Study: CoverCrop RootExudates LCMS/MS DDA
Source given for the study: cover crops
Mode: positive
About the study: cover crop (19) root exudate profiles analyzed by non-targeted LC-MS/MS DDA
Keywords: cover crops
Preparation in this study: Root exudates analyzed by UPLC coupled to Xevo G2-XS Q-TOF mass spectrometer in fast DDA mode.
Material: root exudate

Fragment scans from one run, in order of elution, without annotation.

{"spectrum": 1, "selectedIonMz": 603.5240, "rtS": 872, "ions": [[144.0811, 100], [161.1340, 45], [221.0639, 33], [233.1749, 58], [340.2164, 65], [471.9522, 33], [522.2668, 33], [540.5045, 38], [559.4163, 36]]}

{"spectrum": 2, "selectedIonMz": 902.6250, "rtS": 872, "ions": [[119.0860, 7], [293.1685, 4], [506.3610, 5], [611.4904, 8], [761.0905, 3], [775.5480, 3], [817.1969, 3], [902.6243, 100]]}

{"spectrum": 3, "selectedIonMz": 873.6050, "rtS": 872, "ions": [[100.1144, 1], [368.2755, 1], [450.2617, 1], [472.3610, 1], [517.3451, 3], [526.4265, 2], [770.5628, 2], [828.5872, 1], [828.6470, 2], [873.6055, 100]]}

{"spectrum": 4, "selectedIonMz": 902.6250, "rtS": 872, "ions": [[184.2094, 12], [271.1212, 8], [312.7790, 7], [388.1929, 10], [602.0471, 9], [695.9655, 8], [699.9686, 7], [842.6644, 10], [873.9155, 8], [902.6354, 100]]}

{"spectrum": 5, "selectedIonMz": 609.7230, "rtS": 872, "ions": [[184.2048, 61], [189.1155, 84], [256.1656, 37], [351.1982, 39], [537.3040, 41], [554.3893, 100], [565.5644, 43], [569.4098, 55], [570.3632, 41]]}

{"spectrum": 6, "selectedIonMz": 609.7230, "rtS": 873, "ions": [[189.1534, 76], [197.1261, 63], [209.9729, 100], [237.1469, 53], [301.0806, 66], [340.9659, 97], [356.0914, 87], [421.9100, 79], [567.2153, 55], [569.3912, 92]]}

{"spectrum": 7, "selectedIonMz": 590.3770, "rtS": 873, "ions": [[104.1090, 69], [109.1047, 100], [282.1265, 81], [329.1694, 56], [361.0119, 69], [449.2161, 72], [550.3787, 63]]}

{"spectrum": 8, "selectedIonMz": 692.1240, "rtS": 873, "ions": [[372.2360, 4], [397.1026, 11], [423.3485, 15], [433.3047, 5], [449.2878, 5], [503.3274, 5], [596.6100, 6], [607.5051, 5], [675.2415, 10], [692.1227, 100]]}

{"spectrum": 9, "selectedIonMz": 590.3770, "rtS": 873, "ions": [[216.1440, 50], [236.1068, 73], [262.2533, 45], [328.6659, 43], [361.3820, 91], [488.1234, 59], [508.9627, 45], [509.2737, 61], [544.2715, 100], [586.2334, 45]]}

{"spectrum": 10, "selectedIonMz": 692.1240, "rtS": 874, "ions": [[168.0690, 29], [306.9775, 18], [312.3408, 14], [333.1642, 25], [366.9251, 16], [447.2694, 14], [493.1848, 16], [521.4241, 16], [631.6744, 14], [692.1176, 100]]}

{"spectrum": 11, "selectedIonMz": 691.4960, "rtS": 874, "ions": [[260.9367, 100], [283.2075, 82], [450.2849, 53], [459.3079, 41], [475.8868, 51], [503.4973, 43], [522.3425, 49], [526.8586, 71], [609.9573, 43], [671.0200, 51]]}

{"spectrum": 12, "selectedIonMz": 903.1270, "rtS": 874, "ions": [[205.2048, 6], [312.2491, 5], [381.2318, 4], [445.1306, 5], [564.3384, 11], [843.0243, 6], [853.5975, 6], [856.8159, 5], [857.7009, 10], [903.1329, 100]]}

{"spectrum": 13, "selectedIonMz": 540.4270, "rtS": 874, "ions": [[177.1037, 100], [285.0439, 96], [285.9196, 75], [312.0654, 100], [329.9507, 79], [330.9641, 83], [419.0179, 75], [441.8180, 92], [522.2686, 87], [522.5273, 79]]}

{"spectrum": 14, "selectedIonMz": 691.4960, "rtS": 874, "ions": [[152.1146, 13], [195.1132, 14], [265.2207, 20], [320.2366, 31], [345.2870, 29], [380.7478, 26], [463.3006, 24], [619.4403, 15], [663.4258, 12], [691.5000, 100]]}

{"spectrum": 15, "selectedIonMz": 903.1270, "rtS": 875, "ions": [[325.1498, 2], [383.1803, 2], [550.3214, 2], [680.9281, 2], [734.0571, 2], [761.5499, 3], [822.9312, 2], [823.2936, 3], [875.5182, 2], [903.1254, 100]]}

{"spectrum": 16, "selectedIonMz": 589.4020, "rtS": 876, "ions": [[151.1393, 73], [260.8604, 88], [321.0652, 77], [399.1280, 69], [452.2669, 85], [508.9504, 92], [522.4436, 69], [569.7388, 100]]}

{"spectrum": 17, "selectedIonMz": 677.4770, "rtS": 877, "ions": [[311.9111, 6], [541.5009, 5], [578.9545, 7], [596.9809, 12], [617.4375, 9], [619.4435, 15], [633.6039, 9], [658.2769, 6], [677.4807, 100]]}

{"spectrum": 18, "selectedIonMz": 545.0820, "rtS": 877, "ions": [[135.1170, 44], [161.1307, 35], [270.0706, 37], [280.0988, 40], [443.1811, 100], [464.4105, 35]]}

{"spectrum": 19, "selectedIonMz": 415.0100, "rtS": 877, "ions": [[73.0452, 7], [73.0557, 5], [149.1307, 5], [273.1171, 6], [325.7293, 13], [326.9685, 100], [327.9606, 18], [327.9783, 10], [374.3060, 23], [388.1680, 6]]}

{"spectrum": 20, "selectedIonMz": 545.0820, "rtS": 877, "ions": [[151.0634, 100], [238.1553, 69], [463.1899, 81], [463.4144, 69], [481.4163, 73], [527.3530, 69]]}

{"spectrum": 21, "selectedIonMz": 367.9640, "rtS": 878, "ions": [[181.0871, 2], [223.0939, 2], [326.9655, 100], [326.9910, 4], [327.9650, 20]]}

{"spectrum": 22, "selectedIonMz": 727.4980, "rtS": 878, "ions": [[262.1703, 34], [262.1790, 75], [276.1923, 46], [277.1933, 22], [374.3012, 76], [398.2146, 32], [468.9565, 29], [609.4150, 50], [687.4341, 22], [727.4872, 100]]}

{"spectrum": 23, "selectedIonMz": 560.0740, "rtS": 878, "ions": [[171.1190, 100], [293.2942, 75], [376.2115, 35], [434.1724, 39], [502.2949, 55], [517.2614, 49], [519.4149, 39], [520.2507, 59]]}

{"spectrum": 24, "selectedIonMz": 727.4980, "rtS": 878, "ions": [[262.1705, 36], [262.1859, 100], [290.2117, 13], [359.3226, 12], [374.2933, 41], [374.3074, 58], [416.1963, 12], [572.4290, 14], [686.4362, 21], [689.3651, 29]]}

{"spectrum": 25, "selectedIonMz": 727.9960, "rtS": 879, "ions": [[262.1768, 100], [276.2005, 19], [374.2991, 25], [383.1174, 13], [458.5574, 13], [503.2882, 12], [646.9670, 14], [653.5778, 14], [686.4797, 17], [727.9919, 68]]}

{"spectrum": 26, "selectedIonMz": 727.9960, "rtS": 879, "ions": [[262.1743, 10], [262.1879, 25], [276.1905, 13], [374.3010, 14], [376.3215, 8], [418.3501, 15], [492.3362, 6], [686.4465, 12], [687.4297, 6], [728.0027, 100]]}

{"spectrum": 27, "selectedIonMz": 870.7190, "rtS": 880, "ions": [[117.0849, 7], [341.2101, 7], [390.2492, 9], [544.0818, 8], [714.4135, 7], [729.7888, 7], [788.4349, 7], [838.5487, 7], [855.7782, 10], [870.7075, 100]]}

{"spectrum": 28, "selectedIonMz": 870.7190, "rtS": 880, "ions": [[504.9145, 4], [533.3163, 4], [621.9408, 6], [703.3046, 4], [728.5787, 4], [737.5010, 5], [757.4598, 4], [834.6382, 7], [855.4362, 4], [870.7184, 100]]}

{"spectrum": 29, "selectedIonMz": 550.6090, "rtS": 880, "ions": [[137.1368, 52], [219.0138, 35], [281.0499, 100], [283.0337, 38], [319.1189, 50], [334.2101, 50], [353.1496, 42], [357.3187, 56], [363.0294, 35], [405.3050, 73]]}

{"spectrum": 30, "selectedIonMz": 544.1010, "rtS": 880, "ions": [[123.0401, 71], [133.0962, 48], [147.1025, 52], [151.0915, 45], [157.0961, 50], [168.9657, 50], [179.0141, 52], [381.3411, 100], [437.2377, 62], [499.2685, 48]]}

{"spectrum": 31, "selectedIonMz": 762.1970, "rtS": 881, "ions": [[221.0514, 38], [283.0474, 32], [284.0489, 100], [343.0287, 42], [373.1249, 28], [431.0734, 52], [433.0644, 27], [480.3362, 30], [532.2726, 41], [729.4399, 36]]}

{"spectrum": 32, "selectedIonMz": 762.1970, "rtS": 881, "ions": [[221.0910, 16], [281.0576, 22], [283.0508, 100], [283.0678, 64], [311.1427, 16], [417.0328, 25], [418.7852, 16], [430.0878, 21], [433.0781, 43], [762.2048, 18]]}

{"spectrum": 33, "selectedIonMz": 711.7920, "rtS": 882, "ions": [[189.0447, 79], [369.3696, 53], [380.2245, 74], [427.3026, 100], [544.3027, 62], [623.4183, 59], [683.6606, 74], [693.3959, 62]]}

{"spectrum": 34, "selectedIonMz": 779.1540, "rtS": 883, "ions": [[416.2630, 3], [503.3631, 3], [613.0009, 5], [625.8593, 3], [661.4205, 3], [711.8294, 3], [749.4285, 4], [779.1613, 100]]}

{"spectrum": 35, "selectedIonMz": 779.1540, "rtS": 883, "ions": [[331.2022, 8], [361.1315, 9], [506.1187, 7], [656.9492, 11], [663.7512, 7], [693.8853, 24], [718.2376, 8], [734.5356, 8], [758.5512, 8], [779.1584, 100]]}

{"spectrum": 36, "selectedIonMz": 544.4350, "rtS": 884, "ions": [[91.0605, 100], [93.0678, 93], [105.0758, 41], [147.1093, 46], [214.9919, 48], [312.2639, 54], [335.0984, 59], [454.2811, 39], [486.1860, 43], [526.3291, 39]]}

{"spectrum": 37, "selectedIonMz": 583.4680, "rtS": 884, "ions": [[121.0998, 39], [133.0862, 58], [219.0785, 45], [299.3061, 53], [300.3034, 61], [326.7248, 41], [487.2227, 44], [538.5312, 42], [538.5478, 100], [543.5483, 76]]}

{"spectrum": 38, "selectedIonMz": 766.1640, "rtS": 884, "ions": [[243.1350, 4], [245.0777, 4], [281.0599, 4], [442.1931, 6], [466.1325, 11], [491.5885, 7], [722.5649, 4], [736.0703, 11], [736.5261, 4], [766.1623, 100]]}

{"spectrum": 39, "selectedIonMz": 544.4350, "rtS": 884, "ions": [[96.0850, 48], [118.9738, 100], [120.0842, 43], [234.1593, 52], [329.1762, 57], [376.1492, 85], [387.1891, 50], [503.3049, 46], [527.3922, 46], [534.0520, 50]]}

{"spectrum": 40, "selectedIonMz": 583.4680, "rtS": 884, "ions": [[133.0887, 80], [281.3015, 68], [282.2809, 84], [282.3019, 64], [299.2985, 98], [299.3159, 73], [338.2351, 80], [538.5388, 100], [538.5532, 59], [576.7450, 68]]}

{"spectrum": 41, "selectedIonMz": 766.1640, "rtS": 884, "ions": [[281.0498, 5], [286.0367, 7], [325.3088, 5], [333.1646, 8], [414.0691, 6], [429.0806, 5], [467.4148, 4], [575.3688, 6], [598.3484, 8], [766.1670, 100]]}

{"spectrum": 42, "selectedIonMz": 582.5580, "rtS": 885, "ions": [[281.2932, 38], [282.2850, 27], [283.2823, 11], [299.3076, 56], [300.3021, 11], [369.3079, 7], [472.2436, 6], [537.5372, 100], [538.5372, 29], [538.5627, 10]]}

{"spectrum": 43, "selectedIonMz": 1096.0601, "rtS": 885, "ions": [[559.5150, 100], [560.5280, 22]]}

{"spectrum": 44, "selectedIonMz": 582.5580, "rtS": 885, "ions": [[281.2943, 59], [282.2706, 29], [282.2877, 25], [283.2955, 26], [299.3083, 100], [300.3135, 38], [377.9350, 10], [537.5307, 43], [537.5474, 22], [538.5138, 11]]}

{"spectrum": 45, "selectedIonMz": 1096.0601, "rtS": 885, "ions": [[559.5165, 100], [560.5179, 20]]}

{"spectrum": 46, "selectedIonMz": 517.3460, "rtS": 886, "ions": [[113.0550, 58], [151.0881, 64], [281.0573, 61], [374.2932, 55], [418.2534, 67], [459.9611, 100], [473.2209, 73], [477.2650, 73]]}

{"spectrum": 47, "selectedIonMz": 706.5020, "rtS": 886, "ions": [[299.0822, 31], [339.1218, 33], [447.2922, 43], [598.9260, 55], [607.4015, 39], [622.2874, 41], [662.4545, 58], [679.4695, 39], [706.5065, 100]]}

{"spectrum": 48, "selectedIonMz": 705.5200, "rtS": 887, "ions": [[183.0627, 8], [255.2337, 8], [432.4188, 6], [438.2781, 5], [449.1906, 7], [489.8207, 5], [559.4693, 6], [664.9706, 16], [692.0712, 5], [705.5285, 100]]}

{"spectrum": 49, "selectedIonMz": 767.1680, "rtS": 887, "ions": [[113.1317, 4], [186.1233, 3], [499.6803, 7], [510.0997, 3], [532.0913, 5], [590.8314, 4], [614.3453, 3], [685.0977, 3], [721.6385, 4], [767.1728, 100]]}

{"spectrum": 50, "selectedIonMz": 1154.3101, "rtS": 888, "ions": [[98.9154, 60], [459.0427, 100], [836.7389, 63], [1018.8641, 77], [1114.9750, 63]]}

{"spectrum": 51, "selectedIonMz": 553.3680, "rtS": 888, "ions": [[109.1090, 5], [187.1034, 7], [205.9173, 5], [313.1805, 100], [314.9622, 5], [315.1947, 5], [388.8992, 6], [553.3696, 5]]}

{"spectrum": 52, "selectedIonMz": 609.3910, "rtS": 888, "ions": [[221.0835, 88], [224.1322, 61], [245.0682, 61], [281.3026, 73], [283.2797, 100], [301.1410, 76], [304.2000, 61], [355.0711, 61], [493.3052, 61], [569.3889, 88]]}

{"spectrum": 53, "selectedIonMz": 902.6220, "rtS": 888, "ions": [[327.1770, 2], [369.3701, 2], [381.1709, 4], [638.1952, 4], [642.3374, 3], [678.4298, 2], [746.5995, 2], [857.7151, 2], [862.9867, 3], [902.6243, 100]]}

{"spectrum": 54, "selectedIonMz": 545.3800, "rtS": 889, "ions": [[106.0670, 30], [189.0522, 36], [310.1381, 27], [461.2470, 24], [462.0939, 100], [464.9662, 24]]}

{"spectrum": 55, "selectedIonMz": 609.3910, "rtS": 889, "ions": [[135.1142, 6], [270.9381, 6], [281.3006, 10], [432.2889, 10], [472.5130, 13], [475.2742, 8], [508.4143, 6], [542.2815, 9], [563.3508, 11], [609.3922, 100]]}

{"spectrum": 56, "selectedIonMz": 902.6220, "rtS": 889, "ions": [[240.0666, 7], [245.0444, 3], [312.0955, 3], [312.2733, 5], [317.1385, 3], [695.4854, 10], [707.9535, 5], [749.5253, 7], [889.6111, 4], [902.6245, 100]]}

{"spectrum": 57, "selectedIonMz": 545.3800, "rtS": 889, "ions": [[126.9753, 44], [175.0125, 38], [175.1447, 49], [203.0322, 36], [233.1150, 67], [279.1291, 40], [377.2241, 38], [422.2055, 100], [504.4642, 80], [505.4845, 35]]}

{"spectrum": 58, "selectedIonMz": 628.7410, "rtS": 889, "ions": [[134.0828, 6], [300.1563, 5], [321.2881, 9], [340.9497, 6], [415.2449, 8], [628.7455, 100]]}

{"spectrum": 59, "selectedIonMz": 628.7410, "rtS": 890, "ions": [[231.1008, 52], [253.2567, 48], [375.2208, 98], [379.4248, 36], [415.2449, 46], [415.2574, 38], [489.2867, 38], [500.4358, 100], [610.5764, 38]]}

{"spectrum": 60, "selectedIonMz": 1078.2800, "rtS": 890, "ions": [[446.1194, 13], [756.2972, 9], [770.4293, 10], [789.2351, 12], [799.6589, 8], [917.3400, 8], [1033.5509, 14], [1057.5968, 10], [1078.2909, 100]]}
